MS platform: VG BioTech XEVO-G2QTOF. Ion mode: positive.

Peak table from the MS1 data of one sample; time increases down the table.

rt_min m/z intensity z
14.67 161.970 2.7e2 -
14.67 158.003 3.2e2 -
14.68 159.968 6.5e2 -
14.68 186.962 4.0e2 -
14.69 118.943 2.7e2 -
14.70 159.970 5.0e2 -
14.70 128.951 3.7e2 -
14.72 159.968 5.8e2 1
14.74 182.987 3.0e2 -
14.75 113.963 3.8e2 -
14.75 159.971 6.2e2 -
14.75 176.972 3.7e2 -
14.75 143.960 4.1e2 -
14.75 145.929 3.0e2 -
14.75 128.951 3.3e2 -
14.76 117.935 3.3e2 -
14.78 145.929 2.9e2 -
14.79 163.941 4.0e2 -
14.79 143.960 4.4e2 -
14.80 176.974 3.2e2 -
14.82 113.964 3.5e2 -
14.82 135.946 4.9e2 -
14.82 176.971 3.0e2 -
14.82 163.937 2.7e2 -
14.83 139.961 2.9e2 -
14.83 128.951 4.8e2 -
14.84 142.961 2.8e2 -
14.84 130.966 3.7e2 -
14.85 182.985 2.9e2 -
14.85 117.935 2.9e2 -
14.85 145.932 2.8e2 -
14.86 163.941 3.7e2 -
14.87 130.964 4.3e2 -
14.89 143.960 3.5e2 -
14.89 176.972 3.3e2 -
14.90 182.961 2.6e2 -
14.90 158.006 2.9e2 -
14.91 135.946 4.8e2 -
14.92 176.975 3.5e2 -
14.93 113.963 3.1e2 -
14.93 159.968 6.3e2 -
14.93 176.972 3.9e2 -
14.94 145.929 2.6e2 -
14.97 145.931 3.6e2 -
14.97 159.971 6.0e2 -
14.97 176.971 2.7e2 -
14.99 143.960 3.5e2 -
14.99 128.953 3.6e2 -
